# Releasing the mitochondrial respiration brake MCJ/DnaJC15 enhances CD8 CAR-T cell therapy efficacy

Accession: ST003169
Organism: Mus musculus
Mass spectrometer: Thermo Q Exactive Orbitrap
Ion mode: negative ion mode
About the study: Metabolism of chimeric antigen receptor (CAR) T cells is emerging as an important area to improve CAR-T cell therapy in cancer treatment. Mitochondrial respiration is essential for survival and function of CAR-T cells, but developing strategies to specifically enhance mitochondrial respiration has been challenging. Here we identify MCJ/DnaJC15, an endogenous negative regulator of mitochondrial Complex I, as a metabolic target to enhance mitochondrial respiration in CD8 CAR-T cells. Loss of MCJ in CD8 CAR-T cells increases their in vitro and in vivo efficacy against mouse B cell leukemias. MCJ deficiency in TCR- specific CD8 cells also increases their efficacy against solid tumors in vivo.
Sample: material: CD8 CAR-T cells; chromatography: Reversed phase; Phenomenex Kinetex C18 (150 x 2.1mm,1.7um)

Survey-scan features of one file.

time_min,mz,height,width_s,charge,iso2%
2.52,389.345,6.3e4,2,-,-
2.52,383.257,5.0e4,2,-,-
2.52,213.077,5.0e4,4,-,-
2.52,365.211,5.0e4,2,-,-
2.53,555.481,1.7e5,3,1,-
2.53,124.007,1.6e5,11,-,-
2.53,435.252,1.5e5,3,-,-
2.53,698.513,9.3e4,11,-,-
2.53,267.144,9.0e4,17,-,-
2.53,873.668,7.7e4,2,-,-
2.53,203.092,6.7e4,3,-,-
2.53,446.242,6.6e4,2,-,-
2.53,311.175,5.6e4,4,-,-
2.53,629.497,2.1e5,2,1,-
2.53,111.009,1.3e5,26,-,-
2.53,538.377,1.0e5,5,-,-
2.53,261.985,9.1e4,8,-,-
2.53,519.252,7.1e4,2,-,-
2.53,167.071,5.1e4,7,-,-
2.53,887.562,4.9e4,4,-,-
2.54,168.989,1.1e5,19,-,-
2.54,257.176,5.7e5,3,1,-
2.54,225.186,3.1e5,4,1,-
2.54,185.028,1.2e5,39,-,-
2.54,729.625,8.6e4,12,-,-
2.54,437.248,8.4e4,3,-,-
2.54,802.560,7.6e4,5,-,-
2.54,219.087,6.6e4,12,-,-
2.54,419.337,5.0e4,2,-,-
2.55,369.301,4.3e5,3,1,-
2.55,729.571,2.7e5,4,-,-
2.55,299.202,2.5e5,3,1,-
2.55,837.546,7.1e4,3,-,-
2.55,297.134,6.4e4,9,-,-
2.55,79.957,5.5e4,4,-,-
2.55,211.098,4.9e4,3,-,-
2.55,275.054,5.0e5,63,-,-
2.55,393.312,1.0e5,12,-,-
2.55,275.036,7.4e4,10,-,-
2.55,779.506,7.2e4,5,-,-
2.55,547.422,7.2e4,2,-,-
2.55,367.358,7.1e4,1,-,-
2.55,227.093,6.4e4,13,-,-
2.55,307.200,6.0e4,2,-,-
2.55,315.181,5.5e4,2,-,-
2.55,143.035,9.6e4,26,-,-
2.55,132.868,8.2e4,17,-,-
2.56,80.917,4.1e5,55,-,-
2.56,499.090,8.2e4,3,-,-
2.56,236.971,6.0e4,4,-,-
2.56,149.061,5.2e4,2,-,-
2.56,431.105,5.1e4,2,-,-
2.57,497.093,1.8e5,3,-,-
2.57,201.113,9.8e4,5,-,-
2.57,365.250,9.3e4,8,-,-
2.57,202.970,8.7e4,4,-,-
2.57,116.035,6.6e4,8,-,-
2.57,419.320,6.2e4,6,-,-
2.57,145.087,5.8e4,6,-,-
2.57,201.906,5.4e4,4,-,-
2.57,417.304,4.9e4,2,-,-
2.57,82.954,4.1e5,42,-,-
2.57,426.188,1.3e5,3,-,-
2.57,86.000,8.8e4,10,-,-
2.57,818.592,7.2e4,4,-,-
2.57,352.201,5.6e4,2,-,-
2.57,389.352,5.0e4,3,-,-
2.58,271.228,5.0e5,5,1,-
2.58,80.917,4.3e5,26,-,-
2.58,234.976,1.7e5,4,-,-
2.58,433.260,1.2e5,3,-,-
2.58,389.340,1.1e5,11,-,-
2.58,601.523,9.9e4,4,-,-
2.58,371.138,6.9e4,12,-,-
2.58,366.222,4.5e5,5,-,-
2.58,243.124,1.1e5,21,-,-
2.58,369.267,1.0e5,3,-,-
2.58,134.035,6.6e4,3,-,-
2.58,389.263,6.5e4,2,-,-
2.58,589.469,6.4e4,3,-,-
2.58,595.370,6.0e4,3,-,-
2.59,189.113,1.0e5,9,-,-
2.59,373.297,6.5e4,5,-,-
2.59,165.056,5.3e4,4,-,-
2.59,263.129,5.1e4,7,-,-
2.59,142.020,5.1e4,3,-,-
2.59,451.325,1.0e5,6,-,-
2.59,307.205,5.8e4,4,-,-
2.59,231.087,5.4e4,11,-,-
2.60,601.122,6.7e4,2,-,-
2.60,367.254,5.8e4,11,-,-
2.60,158.082,5.5e4,4,-,-
2.60,413.246,8.0e4,2,-,-
2.60,437.291,7.8e4,3,-,-
2.60,202.076,5.3e4,3,-,-
2.60,613.560,5.9e5,34,-,-
2.60,521.397,1.2e5,5,-,-
2.60,217.108,7.9e4,5,-,-
2.60,677.449,7.1e4,5,-,-
2.60,203.093,6.6e4,2,-,-
2.60,281.139,6.4e4,4,-,-
2.60,805.522,6.3e4,6,-,-
2.60,187.134,5.8e4,5,-,-
2.60,327.164,5.8e4,5,-,-
2.60,124.052,5.4e4,3,-,-
2.61,339.290,5.0e5,2,1,-
2.61,543.482,4.4e5,5,1,-
2.61,326.188,4.0e5,27,-,-
2.61,535.403,2.8e5,12,-,-
2.61,266.151,2.0e5,12,-,-
2.61,305.216,2.0e5,8,-,-
2.61,687.578,1.3e5,4,1,-
2.61,563.248,1.2e5,4,-,-
2.61,237.091,1.2e5,4,-,-
2.61,404.328,1.1e5,4,-,-
2.61,492.346,8.6e4,1,-,-
2.61,417.268,8.3e4,5,-,-
2.61,239.129,8.0e4,14,-,-
2.61,248.973,7.4e4,3,-,-
2.61,151.040,7.4e4,12,-,-
2.61,742.539,7.4e4,2,-,-
2.61,433.336,7.2e4,8,-,-
2.61,97.066,7.1e4,3,-,-
2.61,821.647,7.1e4,6,-,-
2.61,199.134,7.0e4,3,-,-
2.61,445.372,6.2e4,6,-,-
2.61,211.098,5.6e4,6,-,-
2.61,593.373,5.3e5,50,1,-
2.61,199.007,1.5e5,53,-,-
2.61,389.283,1.2e5,7,-,-
2.61,426.187,1.1e5,3,-,-
2.61,375.269,8.7e4,4,-,-
2.61,585.360,8.4e4,2,-,-
2.61,273.134,7.5e4,3,-,-
2.61,73.030,7.0e4,6,-,-
2.61,223.098,6.5e4,9,-,-
2.61,551.363,5.6e4,3,-,-
2.61,136.893,5.6e4,6,-,-
2.61,202.082,5.1e4,2,-,-
2.61,390.334,5.0e4,4,-,-
2.61,261.134,5.0e4,3,-,-
2.62,516.391,2.2e5,2,1,-
2.62,441.304,8.2e4,26,-,-
2.62,373.297,8.2e4,2,-,-
2.62,285.244,8.1e4,5,-,-
2.62,279.164,6.4e4,2,-,-
2.62,366.167,5.9e4,3,-,-
2.63,597.368,1.2e5,2,-,-
2.63,417.322,7.4e4,2,-,-
2.63,615.566,6.6e4,3,-,-
2.63,277.145,6.1e4,3,-,-
2.63,79.957,6.0e4,1,-,-
2.63,817.579,5.7e4,5,-,-
2.63,269.249,5.5e4,5,-,-
2.63,100.946,1.5e5,5,-,-
2.63,375.277,1.3e5,3,-,-
2.63,249.153,8.6e4,16,-,-
2.63,299.149,8.4e4,22,-,-
2.63,430.108,7.9e4,9,-,-
2.63,131.035,7.7e4,11,-,-
2.63,723.517,5.4e4,2,-,-
2.64,465.085,1.6e5,11,-,-
2.64,173.118,7.9e4,15,-,-
2.64,383.317,1.3e5,3,-,-
2.64,596.348,1.2e5,2,-,-
2.64,491.191,9.3e4,5,-,-
2.64,445.336,8.0e4,16,-,-
2.64,773.534,7.2e4,4,-,-
2.64,431.105,6.9e4,9,-,-
2.64,243.160,5.8e4,8,-,-
2.64,171.030,5.5e4,3,-,-
2.64,249.078,1.0e5,19,-,-
2.64,98.025,1.0e5,7,-,-
2.64,467.081,8.9e4,10,-,-
2.64,754.502,8.1e4,13,-,-
2.64,283.228,8.0e4,5,-,-
2.64,143.991,6.7e4,1,-,-
2.64,844.606,6.5e4,3,-,-
2.64,239.092,6.4e4,2,-,-
2.64,864.560,6.4e4,4,-,-
2.64,111.045,5.5e4,5,-,-
2.64,91.317,5.1e4,27,-,-
2.65,569.497,1.4e5,3,-,-
2.65,404.292,8.8e4,6,-,-
2.65,292.203,8.5e4,32,-,-
2.65,390.294,7.0e4,3,-,-
2.65,545.406,6.8e4,19,-,-
2.65,112.999,6.8e4,4,-,-
2.65,199.090,6.6e4,3,-,-
2.65,169.051,6.3e4,8,-,-
2.65,327.233,2.0e5,3,-,-
2.65,212.999,1.1e5,7,-,-
2.65,183.103,8.3e4,26,-,-
2.65,802.560,8.0e4,5,-,-
2.65,213.150,7.2e4,25,-,-
2.66,239.202,2.3e5,4,-,-
2.66,375.278,1.5e5,9,-,-
2.66,229.145,7.0e4,15,-,-
2.66,569.282,6.6e4,4,-,-
2.66,343.177,5.0e4,3,-,-
2.66,215.033,6.0e4,3,-,-
2.67,116.035,8.3e4,7,-,-
2.67,75.009,8.2e4,21,-,-
2.67,279.164,6.3e4,2,-,-
2.67,241.217,3.7e5,4,1,-
2.67,165.019,3.7e5,28,-,-
2.67,614.563,2.5e5,31,-,-
2.67,389.288,2.3e5,5,-,-
2.67,474.388,2.2e5,20,-,-
2.67,571.513,2.1e5,4,1,-
2.67,94.981,2.0e5,11,-,-
2.67,375.309,1.9e5,15,-,-
2.67,236.096,1.7e5,67,-,-
2.67,215.092,1.2e5,6,-,-
2.67,804.519,1.1e5,10,-,-
2.67,300.263,9.7e4,4,-,-
2.67,145.087,7.3e4,11,-,-
2.67,134.897,7.2e4,4,-,-
2.67,417.304,7.1e4,4,-,-
2.67,315.181,7.0e4,4,-,-
2.67,93.824,6.9e4,2,-,-
2.67,779.506,6.4e4,2,-,-
2.67,174.887,6.0e4,3,-,-
2.67,158.082,6.0e4,3,-,-
2.67,431.320,5.8e4,3,-,-
2.67,241.574,5.7e4,2,-,-
2.67,817.502,5.0e4,2,-,-
2.68,298.156,1.8e5,30,-,-
2.68,145.051,8.0e4,2,-,-
2.68,257.139,6.7e4,9,-,-
2.68,202.082,5.3e4,5,-,-
2.68,201.077,1.2e5,7,-,-
2.68,202.970,7.7e4,7,-,-
2.68,79.957,6.6e4,7,-,-
2.68,187.134,5.4e4,3,-,-
2.69,780.518,7.6e4,16,-,-
2.69,512.290,6.8e4,7,-,-
2.69,742.539,6.5e4,4,-,-
2.69,146.035,6.3e4,3,-,-
2.69,294.135,1.0e5,3,-,-
2.69,93.001,6.2e4,9,-,-
2.69,383.257,5.7e4,4,-,-
2.69,222.121,5.0e4,2,-,-
2.69,341.270,1.4e5,10,-,-
2.69,276.054,7.1e4,3,-,-
2.69,390.294,6.5e4,3,-,-
2.69,321.211,6.0e4,9,-,-
2.69,301.166,5.1e4,2,-,-
2.70,99.045,1.0e5,2,-,-
2.70,785.670,7.9e4,14,-,-
2.70,679.547,6.0e4,3,-,-
2.70,159.030,5.9e4,3,-,-
2.70,503.127,5.6e4,6,-,-
2.70,241.144,5.4e4,5,-,-
2.70,241.072,2.2e5,3,-,-
2.70,185.082,1.3e5,21,-,-
2.70,173.082,1.3e5,19,-,-
2.70,117.932,7.2e4,6,-,-
2.70,102.957,6.9e4,4,-,-
2.70,155.035,6.9e4,7,-,-
2.70,273.134,6.3e4,5,-,-
2.70,419.338,6.2e4,3,-,-
2.70,93.824,5.9e4,2,-,-
2.71,321.174,7.1e4,8,-,-
2.71,203.056,6.9e4,5,-,-
2.71,398.258,5.9e4,8,-,-
2.71,222.085,7.0e4,2,-,-
2.71,837.547,6.5e4,3,-,-
2.71,342.173,6.2e4,3,-,-
2.71,143.108,5.4e4,6,-,-
2.72,221.082,2.5e5,49,-,-
2.72,173.046,1.9e5,16,-,-
2.72,513.355,1.3e5,2,-,-
2.72,419.320,7.9e4,14,-,-
2.72,383.175,7.6e4,6,-,-
2.72,353.306,7.2e4,3,-,-
2.72,87.020,5.7e4,2,-,-
2.72,379.065,5.6e4,5,-,-
2.72,366.222,2.2e5,4,-,-
2.72,311.296,9.7e4,10,-,-
2.72,163.040,7.5e4,3,-,-
2.72,779.506,7.1e4,9,-,-
2.72,389.346,7.1e4,3,-,-
2.72,240.063,6.2e4,1,-,-
2.72,84.009,6.2e4,2,-,-
2.72,641.591,5.7e4,5,-,-
2.72,269.249,5.6e4,4,-,-
2.72,569.282,5.6e4,5,-,-
2.72,294.183,5.1e4,1,-,-
2.73,390.295,6.5e4,3,-,-
2.73,421.226,6.3e4,3,-,-
2.73,117.019,1.1e5,10,-,-
2.73,171.048,5.6e4,3,-,-
2.73,73.030,4.9e4,2,-,-
2.73,103.004,8.1e4,14,-,-
2.73,213.015,7.5e4,6,-,-
2.73,433.336,5.3e4,3,-,-
2.74,372.294,3.8e5,9,-,-
2.74,285.244,8.7e4,8,-,-
2.74,445.372,8.6e4,2,-,-
2.74,313.238,7.6e4,8,-,-
2.74,242.176,7.4e4,11,-,-
2.74,153.869,6.2e4,5,-,-
2.74,761.580,6.2e4,3,-,-
2.74,812.540,5.8e4,2,-,-
2.74,215.051,5.5e4,2,-,-
2.74,153.092,5.3e4,4,-,-
2.74,237.077,5.2e4,2,-,-
2.74,78.919,4.3e5,89,-,-
2.74,283.068,9.6e4,26,-,-
2.74,306.135,8.6e4,2,-,-
2.74,164.035,6.3e4,3,-,-
2.74,627.539,6.0e4,2,-,-
2.74,337.205,5.4e4,3,-,-
2.74,431.320,5.3e4,1,-,-
2.74,327.164,5.2e4,5,-,-
2.74,202.076,4.9e4,2,-,-
2.75,309.205,2.2e5,3,-,-
2.75,466.310,5.2e4,2,-,-
2.75,538.387,5.2e4,3,-,-
2.76,487.419,7.7e4,9,-,-
2.76,303.233,4.8e5,3,1,-
2.76,701.594,4.5e5,4,1,-
2.76,369.268,1.0e5,8,-,-
2.76,633.528,1.0e5,3,-,-
2.76,760.513,9.0e4,10,-,-
2.76,295.189,8.9e4,2,-,-
2.76,113.061,8.5e4,5,-,-
2.76,323.190,6.1e4,2,-,-
2.77,761.561,5.3e4,2,-,-
2.77,240.063,5.0e4,7,-,-
2.77,424.274,6.7e4,4,-,-
2.77,726.544,6.1e4,8,-,-
2.77,215.051,5.3e4,2,-,-
2.77,137.987,5.0e4,4,-,-
2.78,559.505,1.6e5,4,-,-
2.78,697.357,7.3e4,26,-,-
2.78,143.035,6.9e4,2,-,-
2.78,175.080,5.9e4,3,-,-
2.78,285.160,5.9e4,2,-,-
2.78,704.569,5.6e4,7,-,-
2.78,393.278,5.2e4,4,-,-
2.78,112.986,5.9e5,5,-,-
2.78,371.138,7.7e4,4,-,-
2.78,209.118,7.2e4,2,-,-
2.78,279.164,6.5e4,6,-,-
2.78,199.061,6.2e4,9,-,-
2.78,100.004,5.2e4,3,-,-
2.78,119.035,5.0e4,4,-,-
2.78,80.975,7.9e4,21,-,-
2.78,132.868,6.9e4,4,-,-
2.78,82.041,5.9e4,4,-,-
2.78,446.241,5.4e4,5,-,-
2.78,78.986,5.4e4,2,-,-
2.78,379.065,5.3e4,2,-,-
2.79,375.278,1.3e5,4,-,-
2.79,486.274,1.3e5,2,-,-
2.79,369.268,1.2e5,2,-,-
2.79,329.249,1.0e5,2,-,-
2.79,509.261,7.5e4,5,-,-
2.79,818.592,7.3e4,16,-,-
2.79,742.539,7.0e4,5,-,-
2.79,276.054,6.5e4,4,-,-
2.79,301.217,6.1e4,3,-,-
2.79,325.178,5.9e4,9,-,-
2.79,79.030,5.8e4,3,-,-
2.79,273.134,5.7e4,2,-,-
2.79,409.291,6.4e4,2,-,-
2.79,86.000,6.0e4,8,-,-
2.79,155.071,5.7e4,10,-,-
2.79,283.269,4.9e4,4,-,-
2.80,95.976,8.7e4,4,-,-
2.80,727.610,1.7e5,4,-,-
2.80,417.322,7.7e4,9,-,-
2.80,817.580,6.1e4,2,-,-
2.80,239.092,5.5e4,5,-,-
2.80,313.238,5.5e4,4,-,-
2.80,342.173,5.0e4,3,-,-
2.81,192.083,1.3e5,4,-,-
2.81,155.002,7.5e4,4,-,-
2.81,761.581,5.9e4,4,-,-
2.81,297.135,4.9e4,1,-,-
2.81,375.277,1.3e5,3,-,-
2.81,793.502,1.0e5,7,-,-
2.81,97.981,8.7e4,18,-,-
2.81,183.066,5.8e4,7,-,-
2.81,545.407,5.4e4,3,-,-
2.81,257.139,5.0e4,4,-,-
2.82,165.019,4.0e5,35,-,-
2.82,209.118,7.7e4,3,-,-
2.82,415.325,7.6e4,2,-,-
2.82,728.613,7.1e4,4,-,-
2.82,196.025,5.8e4,5,-,-
2.82,241.574,5.8e4,3,-,-
2.82,457.317,5.4e4,4,-,-
2.82,153.092,5.1e4,2,-,-
2.82,459.351,6.3e4,15,-,-
2.82,442.266,6.1e4,6,-,-
2.82,389.287,1.4e5,8,-,-
2.82,375.309,1.2e5,6,-,-
